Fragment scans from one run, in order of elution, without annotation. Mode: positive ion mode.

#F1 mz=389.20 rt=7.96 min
BEGIN PEAKS
ion at 84.0807, 27
ion at 86.0965, 1000
ion at 119.0854, 23
ion at 157.1013, 28
ion at 343.1914, 22
ion at 358.1884, 106
ion at 371.1852, 27
ion at 389.1946, 131
END PEAKS

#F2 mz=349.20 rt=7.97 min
BEGIN PEAKS
ion at 95.0856, 150
ion at 105.0699, 132
ion at 107.0856, 189
ion at 109.0649, 138
ion at 119.0858, 208
ion at 121.1010, 140
ion at 123.0805, 147
ion at 135.0806, 135
ion at 145.1010, 156
ion at 151.0757, 414
ion at 187.1123, 150
ion at 215.1071, 201
ion at 229.1220, 144
ion at 257.1551, 135
ion at 285.1479, 143
ion at 285.1842, 233
ion at 303.1584, 147
ion at 303.1947, 190
ion at 313.1792, 242
ion at 331.1538, 228
ion at 331.1906, 406
ion at 349.1999, 1000
END PEAKS

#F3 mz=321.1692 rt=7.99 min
BEGIN PEAKS
ion at 93.0698, 152
ion at 95.0855, 150
ion at 107.0856, 138
ion at 119.0856, 165
ion at 121.1012, 134
ion at 133.1012, 122
ion at 145.1017, 145
ion at 155.1070, 194
ion at 157.1010, 108
ion at 159.1174, 138
ion at 171.1169, 109
ion at 173.0964, 114
ion at 175.1120, 116
ion at 229.1595, 111
ion at 243.1381, 124
ion at 257.1538, 213
ion at 261.1483, 148
ion at 275.1637, 188
ion at 285.1480, 145
ion at 303.1583, 285
ion at 303.1946, 137
ion at 321.1682, 1000
END PEAKS

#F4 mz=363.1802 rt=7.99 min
BEGIN PEAKS
ion at 81.0701, 144
ion at 93.0700, 157
ion at 95.0855, 158
ion at 107.0856, 218
ion at 109.0651, 127
ion at 109.1015, 137
ion at 119.0855, 200
ion at 131.0859, 142
ion at 133.1015, 129
ion at 145.1016, 155
ion at 159.0809, 140
ion at 159.1171, 127
ion at 173.0960, 151
ion at 243.1389, 136
ion at 271.1696, 178
ion at 285.1483, 144
ion at 299.1640, 286
ion at 317.1756, 254
ion at 327.1587, 160
ion at 345.1705, 403
ion at 345.2069, 177
ion at 363.1790, 1000
END PEAKS

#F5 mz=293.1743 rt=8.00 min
BEGIN PEAKS
ion at 95.0857, 973
ion at 107.0855, 611
ion at 119.0856, 859
ion at 121.1014, 836
ion at 133.1013, 595
ion at 135.0806, 566
ion at 145.1012, 532
ion at 147.1170, 525
ion at 159.0810, 559
ion at 159.1168, 764
ion at 173.1325, 889
ion at 183.1167, 568
ion at 197.1326, 542
ion at 201.1276, 642
ion at 215.1434, 666
ion at 219.1378, 598
ion at 233.1163, 489
ion at 233.1539, 741
ion at 243.1385, 508
ion at 247.1696, 550
ion at 275.1642, 982
ion at 293.1732, 1000
END PEAKS

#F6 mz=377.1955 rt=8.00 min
BEGIN PEAKS
ion at 93.0700, 114
ion at 95.0855, 113
ion at 107.0856, 143
ion at 119.0856, 116
ion at 121.1012, 109
ion at 145.1013, 119
ion at 147.0808, 108
ion at 151.0757, 102
ion at 157.1013, 166
ion at 171.1171, 130
ion at 187.1122, 107
ion at 197.1327, 103
ion at 271.1700, 102
ion at 285.1478, 108
ion at 299.1642, 124
ion at 313.1801, 186
ion at 331.1907, 125
ion at 341.1745, 159
ion at 345.1680, 153
ion at 359.1474, 122
ion at 359.1858, 297
ion at 377.1945, 1000
END PEAKS

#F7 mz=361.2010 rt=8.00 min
BEGIN PEAKS
ion at 81.0701, 174
ion at 93.0698, 173
ion at 95.0856, 210
ion at 105.0699, 138
ion at 107.0855, 168
ion at 109.1011, 162
ion at 119.0857, 130
ion at 121.1012, 151
ion at 133.1013, 150
ion at 135.1168, 111
ion at 140.1434, 300
ion at 149.0964, 113
ion at 161.0962, 127
ion at 171.1166, 145
ion at 173.0965, 132
ion at 297.1845, 140
ion at 301.1790, 118
ion at 315.1587, 177
ion at 315.1953, 128
ion at 343.1530, 212
ion at 343.1908, 278
ion at 361.2005, 1000
END PEAKS

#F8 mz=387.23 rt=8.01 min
BEGIN PEAKS
ion at 84.0809, 23
ion at 86.0966, 1000
ion at 356.1910, 110
ion at 369.1659, 21
ion at 387.2244, 99
END PEAKS

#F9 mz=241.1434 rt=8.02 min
BEGIN PEAKS
ion at 93.0699, 106
ion at 95.0855, 115
ion at 107.0855, 332
ion at 109.1012, 92
ion at 119.0855, 198
ion at 121.1012, 934
ion at 123.0805, 151
ion at 125.0961, 419
ion at 133.1013, 110
ion at 135.1169, 1000
ion at 145.1012, 180
ion at 153.1276, 128
ion at 159.1167, 126
ion at 161.0961, 83
ion at 163.1118, 488
ion at 165.0911, 126
ion at 177.1274, 250
ion at 181.1223, 369
ion at 195.1378, 87
ion at 205.1225, 543
ion at 223.1327, 390
ion at 241.1430, 624
END PEAKS

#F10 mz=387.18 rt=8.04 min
BEGIN PEAKS
ion at 84.0810, 21
ion at 86.0966, 1000
ion at 107.0854, 23
ion at 119.0857, 24
ion at 145.1017, 21
ion at 157.1015, 22
ion at 356.1909, 109
ion at 369.1663, 28
ion at 387.1780, 514
END PEAKS

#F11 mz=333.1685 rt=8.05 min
BEGIN PEAKS
ion at 81.0700, 136
ion at 93.0699, 168
ion at 105.0700, 137
ion at 107.0858, 225
ion at 119.0855, 181
ion at 121.1013, 144
ion at 133.1013, 150
ion at 135.0806, 126
ion at 145.1013, 211
ion at 159.1171, 134
ion at 161.0966, 130
ion at 171.1168, 132
ion at 185.1323, 132
ion at 213.1275, 153
ion at 269.1541, 176
ion at 273.1484, 145
ion at 287.1643, 172
ion at 287.2008, 131
ion at 297.1847, 175
ion at 315.1584, 266
ion at 315.1960, 256
ion at 333.1681, 1000
END PEAKS

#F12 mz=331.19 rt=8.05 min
BEGIN PEAKS
ion at 81.0700, 67
ion at 93.0700, 66
ion at 95.0855, 74
ion at 105.0699, 63
ion at 107.0856, 130
ion at 119.0857, 101
ion at 121.1015, 75
ion at 125.0962, 174
ion at 133.1013, 66
ion at 135.0806, 65
ion at 143.0858, 64
ion at 157.1016, 63
ion at 161.0962, 78
ion at 171.1165, 64
ion at 177.0896, 96
ion at 197.1330, 71
ion at 207.1013, 160
ion at 271.1686, 73
ion at 285.1848, 119
ion at 313.1427, 67
ion at 313.1794, 140
ion at 331.1887, 1000
END PEAKS

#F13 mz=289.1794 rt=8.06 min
BEGIN PEAKS
ion at 105.0700, 143
ion at 109.0650, 163
ion at 117.0701, 161
ion at 119.0859, 184
ion at 129.0701, 186
ion at 145.1015, 173
ion at 147.0806, 139
ion at 149.0965, 164
ion at 151.0757, 160
ion at 157.1015, 171
ion at 159.1170, 239
ion at 171.1168, 209
ion at 173.0965, 161
ion at 183.1173, 185
ion at 187.1124, 218
ion at 229.1221, 160
ion at 229.1587, 182
ion at 243.1384, 209
ion at 243.1755, 240
ion at 271.1329, 212
ion at 271.1689, 511
ion at 289.1790, 1000
END PEAKS

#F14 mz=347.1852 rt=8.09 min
BEGIN PEAKS
ion at 81.0700, 136
ion at 93.0700, 101
ion at 95.0855, 126
ion at 105.0700, 114
ion at 107.0857, 168
ion at 119.0858, 157
ion at 131.0857, 115
ion at 133.1008, 108
ion at 145.1013, 114
ion at 157.1013, 174
ion at 169.1009, 112
ion at 171.1167, 123
ion at 183.1163, 104
ion at 241.1588, 110
ion at 255.1741, 147
ion at 283.1692, 152
ion at 287.1638, 116
ion at 297.1849, 124
ion at 301.1798, 154
ion at 311.1637, 160
ion at 329.1751, 272
ion at 347.1844, 1000
END PEAKS

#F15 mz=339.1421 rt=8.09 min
BEGIN PEAKS
ion at 81.0698, 73
ion at 93.0695, 87
ion at 95.0854, 98
ion at 105.0697, 76
ion at 107.0852, 93
ion at 109.0644, 96
ion at 109.1008, 95
ion at 119.0851, 101
ion at 121.1006, 74
ion at 123.0801, 85
ion at 133.1008, 101
ion at 135.0800, 80
ion at 137.0960, 73
ion at 142.9380, 90
ion at 145.1008, 86
ion at 159.0798, 83
ion at 201.1262, 81
ion at 261.1475, 117
ion at 275.1636, 80
ion at 303.1573, 128
ion at 321.1694, 138
ion at 339.1409, 1000
END PEAKS

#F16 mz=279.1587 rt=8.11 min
BEGIN PEAKS
ion at 95.0855, 184
ion at 97.0648, 185
ion at 107.0856, 138
ion at 113.0962, 479
ion at 119.0856, 116
ion at 133.1013, 146
ion at 135.0807, 119
ion at 145.1016, 129
ion at 155.1068, 1000
ion at 159.1167, 181
ion at 161.0963, 174
ion at 173.1324, 152
ion at 177.0913, 113
ion at 187.1123, 182
ion at 201.1275, 224
ion at 205.1223, 124
ion at 219.1383, 477
ion at 233.1543, 143
ion at 243.1389, 110
ion at 247.1332, 163
ion at 261.1489, 258
ion at 279.1587, 946
END PEAKS

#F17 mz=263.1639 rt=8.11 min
BEGIN PEAKS
ion at 105.0699, 79
ion at 107.0855, 81
ion at 119.0858, 132
ion at 121.1010, 75
ion at 131.0857, 81
ion at 133.1016, 80
ion at 143.0857, 90
ion at 147.0807, 94
ion at 157.1012, 91
ion at 159.1171, 76
ion at 161.0964, 147
ion at 175.1125, 83
ion at 179.1068, 81
ion at 185.1320, 79
ion at 189.0908, 114
ion at 203.1068, 154
ion at 203.1432, 110
ion at 207.1018, 120
ion at 217.1223, 120
ion at 245.1176, 129
ion at 245.1535, 221
ion at 263.1639, 1000
END PEAKS

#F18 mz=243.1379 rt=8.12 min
BEGIN PEAKS
ion at 81.0701, 176
ion at 91.0542, 296
ion at 105.0699, 192
ion at 107.0856, 149
ion at 109.1013, 167
ion at 117.0698, 235
ion at 119.0856, 285
ion at 121.1012, 139
ion at 133.1013, 654
ion at 143.0859, 145
ion at 147.0806, 135
ion at 147.1163, 157
ion at 161.0964, 721
ion at 169.1010, 137
ion at 169.1224, 355
ion at 179.1068, 152
ion at 183.1172, 175
ion at 193.1225, 318
ion at 197.0967, 133
ion at 197.1331, 241
ion at 215.1429, 133
ion at 243.1375, 1000
END PEAKS

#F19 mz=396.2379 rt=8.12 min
BEGIN PEAKS
ion at 83.0493, 1000
ion at 93.0698, 127
ion at 95.0492, 290
ion at 95.0856, 281
ion at 107.0856, 241
ion at 109.1014, 96
ion at 115.0756, 101
ion at 121.1013, 205
ion at 123.0805, 254
ion at 133.1010, 90
ion at 137.0968, 105
ion at 139.1117, 324
ion at 140.1071, 132
ion at 143.0709, 99
ion at 161.0969, 104
ion at 163.1119, 260
ion at 165.0912, 731
ion at 179.1431, 361
ion at 285.1840, 102
ion at 360.2185, 206
ion at 378.2300, 219
ion at 396.2368, 257
END PEAKS

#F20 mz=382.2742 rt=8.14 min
BEGIN PEAKS
ion at 79.0545, 20
ion at 81.0702, 19
ion at 91.0543, 13
ion at 93.0702, 20
ion at 95.0491, 8
ion at 95.0856, 24
ion at 105.0700, 23
ion at 107.0856, 46
ion at 119.0856, 15
ion at 121.1012, 12
ion at 122.0965, 188
ion at 131.0856, 10
ion at 133.1015, 14
ion at 135.0804, 9
ion at 149.0962, 11
ion at 159.1170, 13
ion at 173.1332, 9
ion at 329.1743, 10
ion at 347.1864, 23
ion at 364.2637, 104
ion at 365.1960, 14
ion at 382.2747, 1000
END PEAKS

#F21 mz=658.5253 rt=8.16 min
BEGIN PEAKS
ion at 79.0544, 46
ion at 81.0701, 188
ion at 83.0856, 49
ion at 86.0967, 42
ion at 91.0541, 114
ion at 93.0699, 62
ion at 95.0494, 46
ion at 95.0855, 187
ion at 107.0854, 43
ion at 109.1013, 125
ion at 119.0857, 115
ion at 121.1011, 109
ion at 135.1174, 44
ion at 147.1174, 48
ion at 184.0736, 361
ion at 568.4746, 176
ion at 586.4828, 368
ion at 604.4938, 367
ion at 622.5056, 362
ion at 626.2619, 43
ion at 640.5145, 518
ion at 658.5267, 1000
END PEAKS

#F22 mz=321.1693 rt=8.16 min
BEGIN PEAKS
ion at 105.0701, 209
ion at 107.0855, 219
ion at 109.1014, 199
ion at 119.0855, 327
ion at 121.1009, 209
ion at 131.0855, 224
ion at 133.1013, 221
ion at 145.1014, 370
ion at 159.1169, 302
ion at 173.1326, 237
ion at 201.1642, 206
ion at 215.1436, 245
ion at 229.1584, 210
ion at 243.1384, 229
ion at 257.1538, 275
ion at 261.1483, 240
ion at 261.1853, 333
ion at 275.1642, 289
ion at 285.1487, 208
ion at 303.1593, 511
ion at 303.1951, 255
ion at 321.1683, 1000
END PEAKS

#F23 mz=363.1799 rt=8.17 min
BEGIN PEAKS
ion at 93.0698, 182
ion at 95.0857, 201
ion at 105.0700, 145
ion at 107.0857, 154
ion at 109.0647, 165
ion at 109.1013, 143
ion at 119.0859, 157
ion at 133.1012, 143
ion at 159.1170, 136
ion at 161.0960, 135
ion at 171.1173, 160
ion at 257.1535, 136
ion at 271.1691, 196
ion at 285.1487, 207
ion at 299.1635, 231
ion at 303.1585, 146
ion at 317.1748, 253
ion at 327.1582, 183
ion at 331.1532, 137
ion at 345.1699, 403
ion at 345.2068, 176
ion at 363.1784, 1000
END PEAKS

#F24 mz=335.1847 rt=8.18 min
BEGIN PEAKS
ion at 81.0701, 125
ion at 93.0700, 146
ion at 95.0855, 125
ion at 105.0699, 128
ion at 107.0857, 159
ion at 119.0854, 158
ion at 121.1012, 130
ion at 133.1015, 155
ion at 135.0804, 143
ion at 145.1012, 142
ion at 157.1012, 132
ion at 159.1170, 132
ion at 171.1172, 160
ion at 173.0966, 145
ion at 173.1322, 121
ion at 257.1532, 157
ion at 271.1689, 185
ion at 289.1794, 189
ion at 299.1643, 145
ion at 299.2000, 117
ion at 317.1742, 320
ion at 335.1835, 1000
END PEAKS

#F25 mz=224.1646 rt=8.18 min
BEGIN PEAKS
ion at 113.9640, 26
ion at 136.0760, 14
ion at 138.0915, 30
ion at 141.9588, 14
ion at 150.0910, 25
ion at 152.1068, 32
ion at 155.9746, 35
ion at 159.9696, 24
ion at 163.0990, 22
ion at 164.1068, 184
ion at 177.9563, 36
ion at 178.1223, 40
ion at 178.1591, 15
ion at 180.1386, 16
ion at 200.9724, 38
ion at 206.1541, 644
ion at 224.1647, 1000
END PEAKS

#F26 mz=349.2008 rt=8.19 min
BEGIN PEAKS
ion at 81.0701, 155
ion at 93.0700, 146
ion at 95.0857, 161
ion at 109.0649, 181
ion at 109.1014, 150
ion at 119.0856, 165
ion at 135.0806, 180
ion at 145.1011, 160
ion at 149.0962, 154
ion at 151.0755, 238
ion at 157.1015, 148
ion at 159.1171, 151
ion at 171.1169, 145
ion at 257.1544, 184
ion at 271.1696, 142
ion at 285.1847, 232
ion at 299.1624, 149
ion at 303.1583, 150
ion at 313.1795, 235
ion at 331.1532, 164
ion at 331.1905, 392
ion at 349.2000, 1000
END PEAKS

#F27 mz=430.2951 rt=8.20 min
BEGIN PEAKS
ion at 81.0337, 102
ion at 81.0701, 102
ion at 91.0539, 59
ion at 93.0699, 109
ion at 95.0492, 148
ion at 95.0855, 89
ion at 96.0808, 795
ion at 105.0700, 64
ion at 107.0856, 83
ion at 109.0648, 140
ion at 109.1013, 94
ion at 112.0758, 720
ion at 119.0858, 86
ion at 121.0651, 104
ion at 121.1011, 90
ion at 124.0758, 77
ion at 133.1015, 69
ion at 135.0811, 61
ion at 145.1013, 59
ion at 147.1170, 63
ion at 394.2747, 202
ion at 430.2955, 1000
END PEAKS

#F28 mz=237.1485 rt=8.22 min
BEGIN PEAKS
ion at 83.0494, 168
ion at 83.0857, 241
ion at 95.0856, 161
ion at 107.0856, 236
ion at 109.1013, 193
ion at 111.0440, 175
ion at 121.1013, 211
ion at 123.0805, 151
ion at 133.1012, 151
ion at 135.0805, 141
ion at 137.0962, 137
ion at 149.1327, 374
ion at 153.0912, 135
ion at 159.1170, 355
ion at 161.0963, 194
ion at 173.1326, 370
ion at 177.1274, 412
ion at 179.1069, 463
ion at 191.1431, 250
ion at 195.1380, 429
ion at 219.1382, 415
ion at 237.1486, 1000
END PEAKS

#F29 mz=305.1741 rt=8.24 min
BEGIN PEAKS
ion at 81.0700, 156
ion at 93.0700, 115
ion at 107.0855, 187
ion at 109.0648, 122
ion at 119.0858, 127
ion at 121.1012, 128
ion at 123.0807, 117
ion at 143.0858, 112
ion at 145.1013, 135
ion at 157.1013, 122
ion at 159.1168, 112
ion at 171.1167, 129
ion at 185.1322, 126
ion at 189.1274, 151
ion at 203.1064, 202
ion at 241.1589, 108
ion at 245.1535, 170
ion at 247.1323, 114
ion at 259.1692, 202
ion at 269.1532, 112
ion at 287.1638, 407
ion at 305.1737, 1000
END PEAKS

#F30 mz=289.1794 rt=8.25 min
BEGIN PEAKS
ion at 85.0286, 281
ion at 109.0649, 152
ion at 125.0599, 152
ion at 133.1013, 255
ion at 145.1013, 181
ion at 149.0963, 90
ion at 151.0755, 563
ion at 159.1169, 99
ion at 165.0913, 112
ion at 171.1168, 121
ion at 177.0914, 98
ion at 185.1324, 91
ion at 187.1124, 131
ion at 187.1478, 142
ion at 191.1065, 163
ion at 211.1478, 103
ion at 213.1280, 123
ion at 215.1070, 115
ion at 229.1225, 96
ion at 229.1590, 153
ion at 271.1691, 1000
ion at 289.1793, 670
END PEAKS

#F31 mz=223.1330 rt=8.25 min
BEGIN PEAKS
ion at 83.0858, 408
ion at 93.0699, 160
ion at 95.0856, 208
ion at 97.0285, 467
ion at 107.0856, 1000
ion at 119.0857, 198
ion at 121.1012, 383
ion at 123.0806, 160
ion at 125.0962, 630
ion at 135.1168, 245
ion at 145.1011, 236
ion at 147.0804, 150
ion at 149.0600, 155
ion at 149.0964, 160
ion at 153.1274, 144
ion at 159.1170, 213
ion at 163.1119, 586
ion at 165.0912, 286
ion at 177.1273, 150
ion at 181.1225, 657
ion at 205.1226, 301
ion at 223.1326, 591
END PEAKS

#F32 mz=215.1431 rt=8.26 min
BEGIN PEAKS
ion at 95.0492, 101
ion at 95.0855, 32
ion at 105.0699, 47
ion at 107.0856, 41
ion at 109.0649, 39
ion at 119.0856, 116
ion at 131.0856, 63
ion at 133.1012, 43
ion at 145.1013, 169
ion at 155.0856, 44
ion at 156.0935, 42
ion at 157.1013, 90
ion at 159.0806, 163
ion at 159.1169, 45
ion at 169.1012, 42
ion at 171.1168, 36
ion at 173.0963, 87
ion at 173.1326, 66
ion at 182.1091, 108
ion at 187.1482, 101
ion at 197.1326, 263
ion at 215.1434, 1000
END PEAKS

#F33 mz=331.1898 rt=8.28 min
BEGIN PEAKS
ion at 81.0701, 96
ion at 107.0857, 107
ion at 109.1015, 144
ion at 119.0856, 131
ion at 133.1015, 101
ion at 135.0806, 90
ion at 145.1010, 129
ion at 151.0757, 91
ion at 157.1014, 103
ion at 159.1169, 89
ion at 161.0963, 103
ion at 169.1012, 100
ion at 187.1124, 90
ion at 193.0859, 133
ion at 197.1328, 92
ion at 267.1385, 92
ion at 271.1690, 144
ion at 285.1849, 179
ion at 295.1688, 136
ion at 313.1422, 97
ion at 313.1794, 345
ion at 331.1891, 1000
END PEAKS

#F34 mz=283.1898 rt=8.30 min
BEGIN PEAKS
ion at 83.0857, 143
ion at 85.0649, 195
ion at 95.0856, 66
ion at 103.0754, 58
ion at 105.0699, 120
ion at 107.0856, 84
ion at 119.0856, 120
ion at 121.1012, 673
ion at 123.0804, 93
ion at 135.1169, 86
ion at 137.0962, 68
ion at 145.1013, 243
ion at 147.1169, 1000
ion at 149.0959, 60
ion at 167.1067, 125
ion at 181.1224, 119
ion at 187.1483, 170
ion at 193.1589, 82
ion at 205.1588, 521
ion at 223.1694, 775
ion at 265.0857, 255
ion at 283.1912, 115
END PEAKS

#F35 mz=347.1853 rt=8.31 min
BEGIN PEAKS
ion at 81.0700, 128
ion at 93.0701, 117
ion at 95.0858, 94
ion at 105.0701, 112
ion at 107.0857, 113
ion at 109.0646, 156
ion at 119.0854, 122
ion at 131.0853, 107
ion at 133.1014, 104
ion at 135.0807, 100
ion at 145.1012, 104
ion at 149.0961, 108
ion at 157.1017, 114
ion at 171.1167, 111
ion at 241.1592, 111
ion at 269.1532, 151
ion at 283.1690, 190
ion at 287.1643, 161
ion at 301.1794, 196
ion at 311.1638, 200
ion at 329.1746, 355
ion at 347.1841, 1000
END PEAKS

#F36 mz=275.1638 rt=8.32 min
BEGIN PEAKS
ion at 95.0493, 71
ion at 105.0701, 66
ion at 107.0856, 62
ion at 109.0649, 61
ion at 119.0858, 92
ion at 135.0806, 59
ion at 145.1011, 120
ion at 157.1011, 79
ion at 159.0809, 113
ion at 159.1174, 78
ion at 171.1170, 68
ion at 173.0964, 94
ion at 173.1332, 78
ion at 183.1169, 58
ion at 197.1321, 92
ion at 201.0912, 97
ion at 201.1278, 73
ion at 215.1082, 75
ion at 215.1434, 1000
ion at 257.1157, 80
ion at 257.1537, 112
ion at 275.1641, 360
END PEAKS

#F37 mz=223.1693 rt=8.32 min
BEGIN PEAKS
ion at 83.0860, 225
ion at 93.0700, 281
ion at 95.0855, 281
ion at 105.0699, 190
ion at 107.0855, 506
ion at 119.0856, 268
ion at 121.1012, 611
ion at 123.0805, 177
ion at 131.0855, 208
ion at 135.1168, 294
ion at 137.0964, 225
ion at 145.1012, 464
ion at 149.0961, 378
ion at 159.1171, 215
ion at 163.1118, 1000
ion at 167.0704, 217
ion at 177.0907, 228
ion at 177.1275, 281
ion at 181.1222, 253
ion at 205.1223, 485
ion at 205.1585, 303
ion at 223.1675, 422
END PEAKS

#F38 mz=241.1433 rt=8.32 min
BEGIN PEAKS
ion at 93.0700, 91
ion at 95.0856, 148
ion at 107.0856, 305
ion at 109.1013, 99
ion at 119.0855, 154
ion at 121.1012, 1000
ion at 123.0803, 140
ion at 125.0962, 391
ion at 133.1014, 106
ion at 135.1169, 930
ion at 145.1014, 135
ion at 153.1275, 137
ion at 159.1168, 127
ion at 163.1119, 481
ion at 165.0912, 126
ion at 167.0705, 90
ion at 177.1275, 264
ion at 179.1067, 86
ion at 181.1224, 338
ion at 205.1225, 563
ion at 223.1329, 412
ion at 241.1430, 689
END PEAKS

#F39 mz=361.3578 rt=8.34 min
BEGIN PEAKS
ion at 79.0544, 42
ion at 81.0701, 778
ion at 84.0809, 85
ion at 86.0965, 40
ion at 89.1074, 25
ion at 93.0699, 40
ion at 95.0856, 183
ion at 107.0856, 37
ion at 109.1012, 41
ion at 121.1012, 78
ion at 123.1168, 23
ion at 135.1169, 22
ion at 137.1325, 123
ion at 138.1277, 43
ion at 140.1434, 231
ion at 149.1326, 36
ion at 157.1701, 173
ion at 276.2683, 18
ion at 290.2839, 115
ion at 293.2947, 16
ion at 344.3318, 53
ion at 361.3581, 1000
END PEAKS

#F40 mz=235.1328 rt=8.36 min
BEGIN PEAKS
ion at 91.0542, 103
ion at 105.0700, 158
ion at 107.0856, 138
ion at 109.0285, 119
ion at 119.0857, 163
ion at 121.1013, 135
ion at 133.1011, 223
ion at 143.0856, 101
ion at 147.0804, 121
ion at 151.0752, 129
ion at 157.1016, 161
ion at 161.0963, 298
ion at 161.1321, 124
ion at 167.0706, 302
ion at 175.0755, 104
ion at 175.1121, 331
ion at 179.0703, 113
ion at 189.1276, 215
ion at 193.1223, 260
ion at 203.1073, 201
ion at 217.1224, 240
ion at 235.1330, 1000
END PEAKS

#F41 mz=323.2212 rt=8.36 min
BEGIN PEAKS
ion at 79.0544, 229
ion at 81.0701, 356
ion at 91.0543, 426
ion at 93.0699, 403
ion at 95.0854, 302
ion at 105.0700, 447
ion at 107.0856, 337
ion at 119.0857, 510
ion at 121.1012, 712
ion at 131.0856, 358
ion at 133.1012, 990
ion at 135.1169, 489
ion at 145.1014, 331
ion at 147.1169, 822
ion at 157.1013, 225
ion at 171.1170, 380
ion at 203.1796, 255
ion at 213.1639, 933
ion at 231.1744, 1000
ion at 249.1848, 186
ion at 305.1744, 188
ion at 323.2217, 697
END PEAKS

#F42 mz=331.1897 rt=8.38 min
BEGIN PEAKS
ion at 93.0699, 79
ion at 95.0856, 72
ion at 105.0700, 69
ion at 107.0853, 82
ion at 119.0856, 94
ion at 131.0857, 79
ion at 135.0802, 83
ion at 145.1014, 78
ion at 147.0806, 71
ion at 149.0963, 165
ion at 159.1171, 76
ion at 169.1014, 70
ion at 187.1118, 70
ion at 225.1280, 73
ion at 257.1888, 86
ion at 267.1748, 90
ion at 271.1695, 87
ion at 285.1848, 144
ion at 295.1684, 88
ion at 313.1430, 86
ion at 313.1796, 265
ion at 331.1892, 1000
END PEAKS

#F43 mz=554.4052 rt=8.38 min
BEGIN PEAKS
ion at 95.0855, 51
ion at 102.0550, 18
ion at 107.0854, 16
ion at 110.0965, 21
ion at 121.1012, 16
ion at 133.1012, 14
ion at 138.0914, 20
ion at 147.1168, 21
ion at 156.1021, 101
ion at 238.1803, 60
ion at 266.2106, 19
ion at 284.2211, 21
ion at 294.2060, 46
ion at 312.2161, 110
ion at 426.3367, 18
ion at 444.3471, 68
ion at 462.3578, 76
ion at 480.3684, 59
ion at 500.3734, 62
ion at 518.3840, 166
ion at 536.3948, 214
ion at 554.4056, 1000
END PEAKS

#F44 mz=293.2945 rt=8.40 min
BEGIN PEAKS
ion at 79.0543, 38
ion at 81.0700, 570
ion at 84.0809, 67
ion at 86.0965, 40
ion at 89.1074, 38
ion at 93.0700, 25
ion at 95.0856, 348
ion at 107.0856, 29
ion at 109.1013, 52
ion at 121.1012, 25
ion at 123.1171, 23
ion at 135.1168, 33
ion at 137.1326, 56
ion at 138.1278, 30
ion at 140.1434, 163
ion at 149.1327, 28
ion at 157.1701, 94
ion at 208.2066, 23
ion at 222.2218, 171
ion at 275.1643, 21
ion at 276.2682, 100
ion at 293.2947, 1000
END PEAKS

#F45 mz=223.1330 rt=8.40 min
BEGIN PEAKS
ion at 81.0700, 239
ion at 85.0286, 193
ion at 93.0701, 253
ion at 95.0492, 356
ion at 95.0856, 277
ion at 107.0856, 521
ion at 119.0857, 268
ion at 121.1012, 352
ion at 123.0803, 255
ion at 125.0961, 184
ion at 131.0856, 263
ion at 135.0805, 211
ion at 135.1169, 203
ion at 145.1013, 428
ion at 147.0807, 268
ion at 149.0963, 744
ion at 159.1168, 197
ion at 163.1119, 1000
ion at 165.0911, 286
ion at 191.1066, 442
ion at 205.1221, 268
ion at 223.1323, 767
END PEAKS

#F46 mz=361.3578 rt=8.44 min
BEGIN PEAKS
ion at 79.0545, 37
ion at 81.0701, 686
ion at 84.0809, 69
ion at 86.0966, 41
ion at 89.1074, 23
ion at 93.0699, 35
ion at 95.0856, 179
ion at 107.0857, 29
ion at 109.1013, 39
ion at 121.1012, 68
ion at 123.1167, 20
ion at 127.0390, 65
ion at 135.1169, 18
ion at 137.1326, 116
ion at 138.1278, 39
ion at 140.1435, 226
ion at 149.1326, 35
ion at 157.1701, 164
ion at 276.2685, 21
ion at 290.2838, 117
ion at 344.3316, 51
ion at 361.3582, 1000
END PEAKS

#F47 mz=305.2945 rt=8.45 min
BEGIN PEAKS
ion at 79.0545, 70
ion at 81.0701, 250
ion at 83.0858, 35
ion at 84.0810, 45
ion at 86.0966, 45
ion at 93.0700, 199
ion at 95.0856, 49
ion at 107.0856, 199
ion at 119.0859, 33
ion at 121.1013, 101
ion at 138.1280, 35
ion at 140.1435, 169
ion at 149.1327, 245
ion at 157.1702, 106
ion at 227.1432, 44
ion at 234.2219, 171
ion at 245.1542, 38
ion at 259.1699, 37
ion at 269.1535, 33
ion at 287.1638, 123
ion at 288.2685, 59
ion at 305.2948, 1000
END PEAKS

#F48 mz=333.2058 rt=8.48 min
BEGIN PEAKS
ion at 79.0545, 308
ion at 81.0702, 384
ion at 91.0543, 350
ion at 93.0700, 437
ion at 95.0858, 335
ion at 105.0702, 423
ion at 107.0857, 427
ion at 117.0700, 329
ion at 119.0858, 386
ion at 121.1012, 313
ion at 131.0857, 369
ion at 133.1013, 345
ion at 145.1016, 435
ion at 149.0963, 329
ion at 157.1016, 362
ion at 159.1170, 308
ion at 169.1011, 323
ion at 171.1170, 420
ion at 297.1844, 545
ion at 315.1587, 300
ion at 315.1958, 626
ion at 333.2060, 1000
END PEAKS

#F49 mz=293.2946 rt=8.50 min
BEGIN PEAKS
ion at 79.0544, 57
ion at 81.0701, 598
ion at 84.0810, 84
ion at 86.0967, 69
ion at 89.1074, 48
ion at 95.0857, 382
ion at 107.0855, 42
ion at 109.1014, 59
ion at 121.1013, 40
ion at 135.1171, 48
ion at 137.1330, 59
ion at 138.1278, 37
ion at 140.1436, 161
ion at 149.0967, 36
ion at 157.1704, 83
ion at 219.1381, 42
ion at 222.2221, 197
ion at 233.1158, 45
ion at 275.1646, 51
ion at 275.2006, 37
ion at 276.2688, 105
ion at 293.2950, 1000
END PEAKS

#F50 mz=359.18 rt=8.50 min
BEGIN PEAKS
ion at 81.0702, 59
ion at 93.0699, 73
ion at 95.0857, 67
ion at 105.0700, 64
ion at 109.0649, 62
ion at 119.0858, 65
ion at 121.1012, 60
ion at 133.1012, 89
ion at 135.0810, 64
ion at 145.1015, 68
ion at 157.1013, 57
ion at 159.0808, 63
ion at 161.0959, 58
ion at 171.1175, 60
ion at 239.1427, 58
ion at 281.1542, 55
ion at 301.1413, 80
ion at 313.1794, 65
ion at 327.1585, 66
ion at 341.1767, 87
ion at 341.2120, 62
ion at 359.1842, 1000
END PEAKS

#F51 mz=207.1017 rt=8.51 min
BEGIN PEAKS
ion at 91.0544, 129
ion at 93.0700, 102
ion at 105.0700, 150
ion at 107.0856, 83
ion at 119.0857, 199
ion at 121.1010, 75
ion at 123.0804, 68
ion at 133.1013, 182
ion at 137.0600, 66
ion at 143.0856, 68
ion at 147.0807, 228
ion at 147.1169, 162
ion at 149.0967, 102
ion at 151.0751, 64
ion at 161.0964, 198
ion at 161.1326, 99
ion at 165.0914, 72
ion at 165.1274, 70
ion at 179.0707, 109
ion at 189.0912, 1000
ion at 189.1275, 108
ion at 207.1018, 938
END PEAKS

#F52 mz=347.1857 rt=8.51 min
BEGIN PEAKS
ion at 81.0700, 147
ion at 91.0543, 123
ion at 93.0699, 117
ion at 95.0855, 119
ion at 105.0702, 116
ion at 107.0857, 140
ion at 119.0858, 121
ion at 121.1015, 150
ion at 133.1014, 112
ion at 145.1017, 154
ion at 149.0965, 117
ion at 157.1018, 118
ion at 159.1173, 118
ion at 171.1169, 148
ion at 199.1122, 122
ion at 269.1536, 131
ion at 283.1687, 217
ion at 287.1636, 123
ion at 301.1782, 199
ion at 311.1633, 217
ion at 329.1746, 340
ion at 347.1842, 1000
END PEAKS

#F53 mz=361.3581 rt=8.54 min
BEGIN PEAKS
ion at 79.0545, 45
ion at 81.0701, 754
ion at 84.0810, 74
ion at 86.0966, 44
ion at 89.1073, 22
ion at 93.0700, 36
ion at 95.0856, 189
ion at 107.0857, 41
ion at 109.1013, 46
ion at 121.1013, 75
ion at 123.1168, 24
ion at 135.1167, 22
ion at 137.1326, 110
ion at 138.1279, 46
ion at 140.1435, 226
ion at 149.1327, 37
ion at 157.1702, 163
ion at 276.2681, 22
ion at 290.2838, 107
ion at 344.3320, 53
ion at 361.3582, 1000
END PEAKS

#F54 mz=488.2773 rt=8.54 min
BEGIN PEAKS
ion at 86.0966, 111
ion at 124.9999, 53
ion at 184.0735, 1000
END PEAKS

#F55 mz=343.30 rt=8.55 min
BEGIN PEAKS
ion at 93.0699, 20
ion at 95.0856, 27
ion at 105.0700, 23
ion at 183.1747, 22
ion at 240.2324, 1000
ion at 283.1306, 107
END PEAKS

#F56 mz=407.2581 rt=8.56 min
BEGIN PEAKS
ion at 81.0702, 107
ion at 93.0699, 129
ion at 95.0492, 178
ion at 95.0855, 89
ion at 105.0700, 166
ion at 107.0855, 138
ion at 119.0858, 133
ion at 121.1012, 103
ion at 131.0857, 96
ion at 133.1015, 112
ion at 143.0857, 126
ion at 145.1014, 195
ion at 151.0759, 117
ion at 157.1017, 123
ion at 159.1175, 130
ion at 165.0911, 90
ion at 169.1014, 90
ion at 171.1168, 140
ion at 199.1119, 150
ion at 203.1435, 94
ion at 209.1329, 90
ion at 407.2584, 1000
END PEAKS

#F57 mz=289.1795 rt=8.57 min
BEGIN PEAKS
ion at 107.0855, 21
ion at 109.0649, 69
ion at 121.1013, 20
ion at 133.1014, 23
ion at 135.0806, 23
ion at 145.1011, 22
ion at 151.0756, 1000
ion at 157.1012, 23
ion at 171.1169, 24
ion at 183.1171, 23
ion at 185.1326, 25
ion at 187.1118, 28
ion at 213.1278, 58
ion at 229.1228, 22
ion at 229.1592, 31
ion at 231.1381, 61
ion at 243.1742, 23
ion at 271.1333, 26
ion at 271.1695, 77
ion at 289.1796, 215
END PEAKS

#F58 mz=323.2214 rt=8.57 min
BEGIN PEAKS
ion at 79.0545, 167
ion at 81.0701, 255
ion at 91.0543, 381
ion at 93.0699, 281
ion at 95.0855, 238
ion at 105.0699, 339
ion at 107.0855, 256
ion at 119.0856, 431
ion at 121.1013, 539
ion at 131.0857, 325
ion at 133.1013, 1000
ion at 135.1169, 339
ion at 145.1013, 299
ion at 147.1169, 717
ion at 149.0962, 150
ion at 157.1014, 215
ion at 159.1170, 141
ion at 171.1170, 303
ion at 203.1794, 234
ion at 213.1640, 914
ion at 231.1746, 944
ion at 323.2220, 637
END PEAKS

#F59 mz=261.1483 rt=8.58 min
BEGIN PEAKS
ion at 81.0703, 116
ion at 95.0492, 140
ion at 95.0855, 101
ion at 105.0701, 134
ion at 109.0648, 92
ion at 119.0859, 121
ion at 131.0856, 112
ion at 133.1012, 111
ion at 145.1007, 139
ion at 159.0807, 118
ion at 159.1172, 137
ion at 160.0888, 104
ion at 161.0712, 110
ion at 173.1328, 121
ion at 183.1171, 102
ion at 187.1125, 175
ion at 201.1275, 157
ion at 215.1436, 141
ion at 219.1379, 94
ion at 229.0615, 88
ion at 243.1386, 187
ion at 261.1486, 1000
END PEAKS

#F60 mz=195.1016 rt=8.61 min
BEGIN PEAKS
ion at 79.0545, 37
ion at 91.0544, 36
ion at 93.0700, 38
ion at 95.0492, 21
ion at 107.0493, 56
ion at 107.0857, 28
ion at 117.0700, 63
ion at 121.0650, 703
ion at 135.0806, 236
ion at 145.0650, 77
ion at 163.0756, 1000
ion at 177.0913, 90
ion at 195.1016, 134
END PEAKS

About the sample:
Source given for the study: environmental samples
MS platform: Q Exactive
Preparation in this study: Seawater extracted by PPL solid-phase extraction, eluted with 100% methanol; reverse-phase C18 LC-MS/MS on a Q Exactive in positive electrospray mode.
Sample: extract: PPL solid-phase extraction, methanol elution; material: seawater dissolved organic matter; method: C18 reverse phase, positive ESI, Q Exactive; latitude and longitude as deposited: 34.85 N, 121.45 W
Dataset: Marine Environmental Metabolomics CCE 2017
